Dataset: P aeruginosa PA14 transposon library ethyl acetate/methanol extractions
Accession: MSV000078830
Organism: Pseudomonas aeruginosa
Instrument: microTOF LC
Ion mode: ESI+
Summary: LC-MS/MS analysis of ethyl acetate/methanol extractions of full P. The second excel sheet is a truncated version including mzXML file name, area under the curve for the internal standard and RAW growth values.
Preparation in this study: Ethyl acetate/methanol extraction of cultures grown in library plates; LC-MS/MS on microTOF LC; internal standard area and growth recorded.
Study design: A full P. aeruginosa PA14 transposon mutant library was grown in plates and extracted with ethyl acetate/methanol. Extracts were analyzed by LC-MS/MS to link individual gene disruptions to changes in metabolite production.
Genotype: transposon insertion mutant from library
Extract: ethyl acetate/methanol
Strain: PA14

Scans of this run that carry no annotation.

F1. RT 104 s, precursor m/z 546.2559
[332.1469, 999] [157.0988, 297] [235.0950, 293] [187.1095, 226] [185.0955, 134] [230.1188, 130]
[333.1519, 126] [148.0613, 114] [215.1373, 98] [331.1674, 80] [217.0803, 78] [314.1434, 75]
[298.1691, 68] [245.0824, 66] [287.1399, 66] [186.0981, 60] [271.1129, 59] [294.1670, 55]
[296.1259, 54] [167.0810, 51] [494.9160, 50] [189.0773, 48]

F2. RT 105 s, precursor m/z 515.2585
[302.1385, 999] [186.1259, 437] [303.1399, 340] [155.0838, 316] [205.0859, 180] [148.0613, 72]
[284.1297, 66] [214.1279, 56] [169.1035, 51] [215.1271, 49] [134.0740, 47] [141.1046, 43]
[199.1210, 43] [156.0867, 41] [244.1309, 41]

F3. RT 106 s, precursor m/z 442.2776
[230.1165, 999] [213.0905, 164] [185.1654, 100] [231.1160, 76] [244.1304, 73] [70.0656, 62]
[86.0975, 56] [133.0647, 51] [214.0933, 46]

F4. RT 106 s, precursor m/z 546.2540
[332.1465, 999] [235.0965, 381] [187.1095, 228] [185.0902, 225] [157.0989, 184] [230.1183, 181]
[333.1476, 159] [215.1386, 123] [189.0856, 70] [217.0940, 62] [142.0878, 61] [316.1866, 58]
[170.1349, 52] [195.0776, 49] [246.0764, 47] [248.1005, 41] [334.1541, 41]

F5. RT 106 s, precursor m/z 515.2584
[302.1383, 999] [186.1244, 306] [155.0809, 172] [303.1439, 116] [187.1259, 114] [205.0868, 79]
[169.0969, 66] [141.0962, 61] [171.0841, 54] [214.1159, 53] [284.1257, 47] [411.1951, 44]

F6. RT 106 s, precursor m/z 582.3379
[215.1405, 999] [129.1041, 565] [240.1291, 315] [368.2002, 187] [351.1728, 171] [343.2264, 146]
[130.1030, 109] [212.1080, 109] [565.2988, 105] [369.1935, 75] [465.2422, 73] [216.1408, 67]
[84.0814, 66] [169.1353, 63] [195.1131, 60] [333.1670, 55] [466.2379, 55] [483.2747, 53]
[101.0751, 50] [238.1219, 48] [374.2140, 48] [563.4033, 48]

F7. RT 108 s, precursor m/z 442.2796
[230.1168, 999] [213.0905, 233] [244.1333, 123] [185.1683, 119] [86.0971, 88] [231.1177, 84]
[70.0662, 83] [147.0770, 50]

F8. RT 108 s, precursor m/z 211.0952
[168.0706, 999] [196.0643, 599] [183.0942, 373] [184.0957, 131] [169.0751, 102] [197.0685, 92]
[182.0832, 73] [181.0774, 51]

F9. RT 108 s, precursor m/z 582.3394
[215.1418, 999] [129.1047, 554] [240.1380, 340] [465.2545, 310] [212.1082, 225] [84.0422, 158]
[343.2338, 142] [130.1019, 140] [368.1990, 133] [223.0715, 121] [351.1777, 111] [536.3054, 107]
[239.1488, 97] [467.2618, 89] [195.0771, 79] [96.0821, 75] [241.0131, 75] [241.0891, 75]
[221.0860, 71] [250.1231, 71] [317.1137, 67] [216.1472, 65]

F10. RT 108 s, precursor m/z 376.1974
[229.1576, 999] [312.1939, 870] [125.0745, 392] [239.1427, 338] [294.1783, 334] [182.1039, 284]
[153.1072, 266] [181.0955, 226] [86.0964, 205] [313.1987, 180] [266.1498, 176] [197.1263, 169]
[292.0973, 158] [87.0275, 147] [221.1334, 140] [149.0245, 126] [130.0305, 122] [144.0628, 122]
[112.0744, 119] [135.0937, 115] [199.1157, 111] [154.0464, 108]

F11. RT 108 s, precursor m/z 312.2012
[213.1268, 999] [169.1358, 152] [116.0759, 147] [215.1294, 138] [70.0661, 124] [197.1288, 88]
[72.0855, 75] [156.0387, 68] [142.1260, 59] [181.0989, 56] [307.1022, 56] [233.0928, 54]
[239.1561, 54] [98.0604, 52] [129.0728, 48] [191.0192, 48] [251.1121, 48] [214.1524, 47]
[81.9021, 45] [171.1510, 45] [184.1138, 45] [232.1494, 45]

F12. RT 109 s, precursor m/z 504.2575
[244.1313, 999] [147.0775, 174] [225.1243, 128] [234.1286, 111] [70.0650, 98] [298.1376, 85]
[245.1221, 77] [217.1185, 70] [227.0921, 68] [230.1049, 68] [231.1504, 68] [247.1281, 66]
[233.1352, 60] [268.1295, 60] [353.1130, 57] [478.7270, 57] [181.0989, 55] [130.0523, 53]
[138.0968, 53] [219.1378, 53] [222.1394, 53] [169.1554, 51]

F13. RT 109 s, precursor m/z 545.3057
[215.1412, 999] [230.1181, 685] [316.1892, 248] [331.1612, 239] [332.1435, 239] [119.0819, 181]
[216.1414, 169] [195.0804, 156] [187.1120, 146] [235.0955, 142] [303.1630, 137] [203.1126, 133]
[185.0912, 129] [178.0578, 123] [231.1167, 108] [269.1220, 108] [333.1397, 106] [244.1281, 104]
[213.0936, 100] [209.0891, 98] [298.1918, 96] [245.0828, 94]

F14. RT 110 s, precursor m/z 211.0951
[168.0711, 999] [196.0650, 376] [183.0936, 317] [169.0732, 119] [197.0703, 71] [182.0879, 69]
[184.1007, 40]

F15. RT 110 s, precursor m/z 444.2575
[244.1318, 999] [230.1181, 629] [147.0786, 301] [173.1291, 212] [227.1027, 180] [213.0914, 120]
[231.1192, 99] [130.0542, 89] [245.1368, 75] [86.0976, 57] [169.1357, 56] [70.0699, 56]
[185.1697, 53]

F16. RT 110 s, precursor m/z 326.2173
[213.1269, 999] [190.0313, 151] [70.0679, 140] [86.1006, 94] [232.0919, 88] [183.1504, 84]
[84.0798, 77] [146.0313, 77] [137.0130, 72] [167.0646, 70] [214.1280, 70] [229.1586, 70]
[273.1321, 70] [185.1622, 62] [116.0748, 61] [195.0849, 55] [231.1218, 55] [190.2363, 53]
[120.0464, 51] [184.1574, 51] [179.0547, 50] [295.1235, 50]

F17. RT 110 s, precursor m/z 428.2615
[244.1319, 999] [147.0779, 225] [130.0540, 210] [227.1049, 167] [157.1342, 163] [245.1347, 78]
[70.0658, 52]

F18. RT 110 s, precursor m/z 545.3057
[215.1414, 999] [230.1182, 820] [331.1651, 252] [119.0834, 217] [316.1882, 209] [195.0802, 141]
[213.0876, 123] [270.1062, 110] [298.1790, 99] [231.1170, 94] [202.1236, 92] [216.1426, 81]
[207.0834, 72] [181.0981, 70] [70.0664, 68] [332.1542, 66] [252.1005, 54] [287.1362, 52]
[199.1043, 50] [285.1492, 47] [74.0636, 46] [185.0947, 41]

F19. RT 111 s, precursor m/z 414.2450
[244.1323, 999] [213.1250, 737] [147.0789, 500] [143.1230, 247] [130.0543, 155] [214.1280, 131]
[116.0709, 121] [359.8174, 100] [129.1092, 94] [86.1000, 89] [148.0769, 86] [203.1047, 74]
[227.1100, 66] [267.8377, 66] [72.0857, 57] [223.0766, 57] [84.0447, 54] [173.1252, 51]
[212.1099, 51] [317.1256, 51] [249.1064, 47] [198.1286, 45]

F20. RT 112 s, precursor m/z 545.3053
[215.1408, 999] [230.1168, 948] [316.1891, 318] [331.1640, 262] [119.0833, 188] [195.0813, 139]
[199.1030, 131] [216.1440, 119] [252.1009, 107] [212.1090, 88] [202.1218, 84] [298.1793, 73]
[153.1065, 68] [74.0635, 65] [120.0863, 62] [244.1256, 54] [178.0560, 53] [157.1019, 52]
[171.1186, 50] [213.0950, 50] [181.0990, 50] [231.1086, 49]

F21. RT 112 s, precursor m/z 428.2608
[244.1318, 999] [147.0787, 210] [227.1064, 143] [157.1351, 135] [245.1380, 97] [226.1191, 72]
[215.1364, 69] [217.1208, 58] [102.0582, 51] [86.0985, 48] [211.1483, 45] [314.1797, 45]

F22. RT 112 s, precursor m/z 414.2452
[244.1311, 999] [213.1264, 417] [147.0784, 303] [214.1313, 122] [227.1046, 115] [245.1322, 112]
[143.1199, 86] [228.0997, 84] [171.1485, 66] [70.0686, 60] [229.1584, 52] [72.0856, 52]
[86.0964, 46]

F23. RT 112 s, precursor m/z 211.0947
[211.0910, 999] [168.0703, 698] [183.0958, 231] [169.0726, 128] [196.0679, 113] [197.0696, 98]
[182.0893, 45] [184.0940, 43] [141.0565, 29]

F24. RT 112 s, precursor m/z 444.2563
[230.1176, 999] [244.1316, 755] [169.1337, 589] [227.1032, 576] [147.0807, 310] [197.1331, 299]
[173.1308, 290] [116.0733, 198] [228.1101, 175] [231.1072, 170] [298.1754, 145] [86.0998, 135]
[245.1341, 134] [185.1622, 129] [213.1005, 119] [326.1763, 108] [214.0978, 97] [229.1212, 87]
[198.1316, 84] [170.1404, 82] [185.0941, 82] [133.0671, 72]

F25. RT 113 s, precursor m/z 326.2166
[213.1263, 999] [183.1491, 134] [70.0689, 109] [190.0342, 80] [214.1311, 71] [98.0604, 67]
[172.0363, 67] [229.1591, 67] [215.1270, 58] [116.0826, 50] [184.1658, 47] [192.0515, 47]
[257.1382, 47] [86.0964, 44] [185.1793, 44] [207.0420, 44] [227.0883, 44] [163.0841, 42]
[209.1386, 42] [211.1532, 41]

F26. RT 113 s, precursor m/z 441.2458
[169.1360, 999] [230.1170, 698] [227.1085, 503] [197.1314, 386] [213.0982, 339] [244.1371, 305]
[326.1853, 227] [167.0891, 216] [70.0651, 208] [183.1464, 161] [116.0707, 157] [198.1332, 157]
[231.1089, 155] [173.1306, 123] [200.1387, 106] [147.0824, 102] [212.1023, 102] [185.1637, 100]
[196.0653, 100] [388.2163, 100] [156.1065, 98] [245.1232, 93]

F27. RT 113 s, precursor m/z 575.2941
[217.1339, 999] [428.2186, 851] [245.1290, 676] [331.1621, 611] [226.1212, 549] [120.0818, 393]
[429.2183, 372] [244.1359, 224] [234.1113, 202] [216.1005, 199] [115.0839, 186] [218.1405, 172]
[187.1101, 156] [215.0998, 154] [246.1394, 132] [255.7601, 132] [86.0964, 121] [342.1876, 113]
[298.1180, 108] [250.0930, 105] [324.1320, 105] [462.2049, 105]

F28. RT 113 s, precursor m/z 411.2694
[244.1314, 999] [213.1278, 958] [147.0803, 314] [171.1454, 137] [227.1080, 127] [70.0716, 118]
[143.1187, 95] [214.1221, 84] [130.0524, 83] [136.0772, 79] [116.0715, 61] [199.1146, 59]
[215.1272, 55] [363.3565, 49] [95.0602, 44] [176.1407, 42] [245.1273, 41]

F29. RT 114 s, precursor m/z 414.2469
[244.1333, 999] [147.0794, 507] [213.1245, 380] [227.1088, 168] [130.0523, 156] [143.1196, 118]
[70.0676, 77] [245.1369, 77] [214.1311, 61] [86.0981, 41]

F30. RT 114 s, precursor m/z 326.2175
[213.1270, 999] [190.0331, 186] [172.0464, 139] [86.0975, 133] [314.1470, 69] [214.1313, 68]
[229.1622, 61] [235.1220, 60] [116.0733, 59] [128.0611, 52] [70.0708, 47] [170.0356, 44]
[120.0743, 43] [158.1402, 41] [175.0849, 41] [294.1715, 41] [320.1981, 41] [139.0500, 40]
[146.0466, 40] [210.0895, 40] [281.0907, 40]

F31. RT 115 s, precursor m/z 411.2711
[213.1257, 999] [244.1353, 480] [171.1521, 158] [147.0804, 129] [214.1301, 104] [70.0654, 95]
[116.0738, 81] [72.0800, 75] [199.1500, 50] [227.1030, 44]

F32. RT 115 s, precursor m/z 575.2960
[428.2175, 999] [217.1354, 493] [331.1599, 444] [245.1294, 388] [226.1225, 274] [244.1291, 186]
[332.1693, 143] [429.2168, 142] [234.1126, 118] [323.1717, 105] [70.0660, 102] [216.0963, 100]
[324.1705, 83] [470.2534, 80] [219.1381, 77] [195.1144, 74] [233.1148, 69] [261.1406, 66]
[343.1938, 66] [251.1385, 65] [352.8261, 63] [230.1168, 62]

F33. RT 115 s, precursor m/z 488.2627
[244.1293, 999] [229.1561, 670] [341.1856, 552] [217.1363, 537] [245.1296, 272] [182.0466, 267]
[130.0505, 186] [120.0805, 160] [233.1322, 152] [263.0740, 124] [181.1051, 116] [126.0564, 115]
[147.0813, 107] [227.0938, 105] [427.2174, 105] [226.1247, 94] [373.1684, 92] [218.1355, 88]
[209.1020, 79] [159.0795, 77] [465.1154, 77] [292.1305, 71]

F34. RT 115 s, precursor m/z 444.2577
[244.1324, 999] [231.1013, 906] [230.1194, 476] [227.1061, 335] [169.1375, 330] [130.0452, 304]
[147.0804, 292] [173.1309, 274] [213.1175, 219] [263.1035, 209] [232.1046, 191] [245.1246, 186]
[185.1654, 161] [86.1024, 151] [70.0693, 138] [209.0928, 138] [197.1311, 128] [216.1007, 116]
[302.1627, 113] [241.0135, 106] [286.1687, 88] [84.0856, 83]

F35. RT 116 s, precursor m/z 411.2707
[213.1263, 999] [214.1296, 116] [171.1511, 102] [116.0736, 81] [70.0673, 67]

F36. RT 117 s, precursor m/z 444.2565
[244.1307, 999] [147.0787, 384] [173.1298, 293] [245.1302, 216] [231.1005, 155] [227.1042, 144]
[86.0986, 117] [199.1115, 94] [263.1118, 74] [70.0680, 71] [199.1841, 63] [128.1115, 60]
[130.0544, 55] [171.0762, 47] [430.8509, 47] [187.1103, 46] [328.1577, 46] [96.0822, 45]
[230.1206, 45] [387.6893, 42]

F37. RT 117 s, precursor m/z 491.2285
[229.1573, 999] [182.0485, 636] [171.0788, 264] [230.1612, 211] [244.1351, 194] [341.1822, 182]
[263.0754, 177] [245.1310, 160] [70.0695, 136] [120.0841, 120] [217.1366, 107] [102.0570, 81]
[342.1896, 80] [157.0616, 79] [147.0818, 76] [183.0495, 76] [363.1989, 71] [183.1496, 70]
[246.0445, 70] [164.0349, 67] [218.1355, 65] [427.2130, 60]

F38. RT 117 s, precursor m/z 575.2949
[217.1348, 999] [428.2168, 857] [331.1644, 657] [245.1321, 627] [120.0801, 304] [216.1077, 227]
[218.1379, 219] [429.2233, 200] [147.0768, 192] [244.1342, 148] [341.1878, 148] [324.1684, 142]
[246.1295, 134] [247.1281, 134] [152.0593, 131] [187.1152, 131] [227.1157, 131] [272.0795, 123]
[415.3138, 120] [301.1773, 118] [332.1554, 110] [126.0513, 101]

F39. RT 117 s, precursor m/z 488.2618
[229.1570, 999] [182.0460, 494] [244.1348, 255] [341.1870, 239] [217.1334, 177] [245.1326, 176]
[171.0805, 157] [120.0828, 150] [181.0932, 148] [147.0855, 110] [183.1455, 103] [230.1659, 100]
[263.0742, 92] [246.0461, 89] [342.1921, 82] [70.0681, 81] [221.0651, 77] [201.1411, 68]
[218.1418, 64] [154.0513, 61] [215.1457, 57] [164.0381, 56]

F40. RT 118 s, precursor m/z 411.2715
[213.1264, 999] [171.1523, 145] [214.1281, 143] [116.0741, 103] [70.0664, 49]

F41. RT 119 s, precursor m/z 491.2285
[229.1556, 999] [244.1313, 624] [217.1350, 483] [341.1868, 444] [245.1313, 372] [120.0846, 311]
[230.1616, 257] [182.0437, 247] [342.1882, 190] [215.1415, 177] [227.1069, 157] [183.1573, 144]
[181.0936, 141] [136.0742, 128] [171.0822, 128] [246.1329, 128] [248.1254, 123] [358.1652, 121]
[147.0787, 116] [312.2063, 116] [218.1424, 113] [263.0741, 108]

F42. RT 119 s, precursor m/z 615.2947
[247.1145, 999] [369.1800, 210] [129.1044, 102] [248.1120, 94] [240.1368, 92] [222.1292, 90]
[209.0936, 77] [351.1657, 67] [358.1454, 51] [249.1076, 47] [150.0588, 40]

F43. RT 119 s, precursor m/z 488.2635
[341.1874, 999] [244.1374, 711] [217.1391, 466] [229.1553, 362] [120.0819, 313] [147.0780, 257]
[245.1349, 255] [70.0670, 237] [259.0943, 161] [342.1783, 145] [225.1232, 140] [197.1320, 125]
[203.0984, 112] [215.1422, 110] [171.0789, 107] [185.1273, 107] [230.1630, 107] [258.1203, 102]
[110.0791, 94] [351.1633, 94] [166.0689, 92] [371.2609, 89]

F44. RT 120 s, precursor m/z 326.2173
[213.1259, 999] [116.0744, 179] [86.1003, 162] [185.1635, 126] [183.1530, 120] [229.1521, 80]
[172.0446, 80] [70.0663, 70] [98.0602, 65] [146.0321, 59] [181.1037, 45]

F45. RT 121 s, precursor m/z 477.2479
[229.1555, 999] [214.0557, 310] [151.0658, 268] [157.0984, 259] [150.0552, 161] [185.0935, 88]
[249.0909, 79] [183.1497, 73] [201.1205, 63] [168.0713, 54] [113.0754, 51] [215.1424, 51]
[378.1290, 51] [211.1501, 49] [369.2248, 46] [430.1363, 46] [155.0847, 43] [338.1770, 43]
[237.1259, 40]

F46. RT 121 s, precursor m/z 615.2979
[247.1133, 999] [229.1561, 579] [212.1017, 453] [258.1109, 408] [230.1174, 346] [369.1536, 259]
[240.1244, 253] [209.0956, 234] [386.1681, 234] [195.0780, 231] [241.0900, 189] [286.1468, 189]
[155.0927, 158] [248.1110, 152] [358.1468, 129] [466.2377, 129] [309.1837, 127] [215.1407, 121]
[368.1666, 121] [370.1630, 118] [70.0622, 115] [235.1413, 115]

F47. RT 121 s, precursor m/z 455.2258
[215.1413, 999] [245.1127, 325] [241.0882, 104] [156.0786, 102] [365.7299, 100] [169.1385, 89]
[209.1048, 89] [70.0637, 87] [185.0839, 87] [299.1669, 87] [170.0438, 85] [274.0597, 85]
[72.0802, 83] [255.0979, 81] [197.1379, 77] [168.0877, 74] [230.1473, 74] [143.0852, 72]
[231.1215, 72] [188.1405, 68] [170.1435, 66] [190.1393, 66]

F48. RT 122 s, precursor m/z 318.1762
[300.1734, 999] [227.1241, 437] [301.1722, 231] [244.1682, 211] [153.1004, 205] [255.1168, 195]
[147.1149, 180] [84.0829, 159] [70.0701, 157] [130.0700, 155] [125.0738, 151] [120.0826, 108]
[136.0741, 106] [181.1027, 99] [129.1030, 91] [217.1357, 79] [203.1220, 78] [228.1259, 71]
[160.0777, 70] [226.1572, 70] [100.0396, 63] [86.0989, 58]

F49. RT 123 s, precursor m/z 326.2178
[213.1255, 999] [185.1661, 375] [116.0739, 263] [86.0976, 258] [183.1490, 233] [70.0676, 141]
[229.1527, 98] [215.1390, 93] [72.0815, 71] [214.1306, 66] [172.0418, 58] [69.0708, 43]
[186.1693, 43] [98.0611, 41]

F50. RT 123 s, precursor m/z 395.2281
[266.1281, 999] [155.0930, 714] [110.0744, 662] [217.1213, 536] [249.0995, 300] [363.1801, 283]
[267.1285, 209] [238.1306, 202] [221.1089, 171] [220.1265, 157] [328.1419, 120] [314.1748, 114]
[120.0810, 100] [345.1740, 94] [235.1214, 92] [176.0844, 77] [211.1479, 77] [322.1884, 77]
[199.1100, 75] [310.2267, 75] [204.0871, 71] [293.1985, 69]

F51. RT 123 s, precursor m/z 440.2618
[212.1055, 999] [229.1565, 462] [211.1489, 270] [196.0603, 226] [327.1683, 218] [230.1203, 200]
[213.1046, 175] [197.1329, 119] [183.1529, 117] [286.1680, 111] [167.0854, 107] [227.1160, 107]
[239.1326, 96] [309.1497, 95] [171.0782, 92] [300.1754, 86] [310.1371, 80] [169.1388, 79]
[70.0630, 71] [116.0751, 64] [199.1182, 60] [308.1601, 60]

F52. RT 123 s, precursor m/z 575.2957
[428.2082, 999] [217.1383, 715] [245.1286, 629] [331.1652, 421] [429.2244, 289] [234.1151, 281]
[215.1370, 266] [226.1130, 243] [323.1763, 198] [185.0924, 188] [575.2997, 167] [120.0833, 162]
[313.1528, 162] [314.1652, 137] [332.1612, 124] [342.1827, 124] [216.1078, 119] [86.0904, 117]
[230.1126, 117] [227.1213, 114] [197.1353, 112] [198.1204, 112]

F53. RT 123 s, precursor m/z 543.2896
[215.1401, 999] [244.1345, 337] [373.1792, 159] [356.1440, 132] [230.1111, 116] [241.0822, 116]
[211.0973, 107] [255.1077, 105] [392.1589, 105] [214.1181, 102] [374.1694, 100] [227.1264, 98]
[338.1416, 98] [324.1907, 96] [468.3231, 93] [129.1016, 89] [378.1335, 89] [130.0851, 86]
[124.0459, 84] [157.0835, 82] [226.1401, 82] [245.1055, 82]

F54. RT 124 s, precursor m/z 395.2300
[266.1273, 999] [155.0950, 766] [110.0737, 722] [217.1202, 454] [249.1007, 354] [221.1075, 168]
[267.1290, 155] [70.0679, 137] [363.1821, 104] [314.1766, 103] [199.1073, 101] [248.1157, 98]
[328.1484, 87] [111.0779, 84] [218.1286, 82] [235.1188, 78] [296.1620, 75] [245.1133, 73]
[345.1798, 72] [176.0857, 71] [339.2094, 69] [233.1042, 67]

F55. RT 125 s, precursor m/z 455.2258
[215.1423, 999] [197.1284, 323] [169.1367, 285] [195.0763, 285] [226.1211, 141] [211.1472, 113]
[243.1351, 101] [216.1435, 99] [284.1331, 87] [339.2008, 83] [150.0578, 81] [172.0693, 79]
[245.1255, 79] [259.0116, 79] [287.1173, 77] [147.1160, 73] [192.0245, 73] [337.6646, 73]
[181.0985, 71] [340.6582, 71] [344.2089, 71] [84.0444, 67]

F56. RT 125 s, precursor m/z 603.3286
[244.1321, 999] [197.1304, 268] [147.0788, 151] [245.1342, 117] [407.1990, 85] [233.1288, 82]
[169.1348, 81] [504.2484, 72] [261.1230, 65] [136.0784, 64] [227.1064, 61]

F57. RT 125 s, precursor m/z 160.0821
[160.0798, 999] [92.0512, 135] [95.0475, 113] [117.0570, 106] [118.0636, 91] [77.0352, 51]

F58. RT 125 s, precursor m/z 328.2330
[213.1245, 999] [208.1077, 944] [183.1500, 929] [322.1774, 647] [70.0680, 522] [229.1622, 416]
[185.1664, 368] [116.0740, 330] [321.1942, 327] [276.1768, 304] [215.1387, 295] [197.1284, 234]
[217.1255, 202] [180.1148, 199] [184.1615, 199] [211.1433, 199] [180.0449, 192] [209.0964, 186]
[210.1004, 186] [167.0804, 183] [86.0999, 147] [323.1810, 144]

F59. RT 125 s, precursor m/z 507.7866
[217.1218, 999] [314.1732, 923] [266.1273, 546] [363.1784, 486] [474.2082, 347] [235.1211, 327]
[476.2645, 267] [208.1089, 261] [181.1015, 245] [315.1798, 245] [345.1683, 241] [328.1867, 207]
[346.1522, 199] [300.1447, 180] [328.6909, 176] [445.2338, 168] [209.0955, 164] [473.2281, 162]
[155.0954, 160] [447.2415, 155] [213.1249, 152] [491.2337, 152]

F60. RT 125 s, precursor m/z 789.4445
[314.1745, 999] [266.1273, 594] [476.2569, 523] [217.1209, 405] [315.1791, 298] [477.2723, 245]
[524.3030, 241] [110.0733, 225] [789.4398, 219] [155.0944, 204] [249.1030, 139] [267.1230, 120]
[211.1526, 111] [363.1803, 109] [407.1971, 106] [230.1141, 99] [570.2779, 99] [339.2079, 92]
[525.3099, 90] [448.2472, 86] [221.1045, 85] [544.5586, 81]
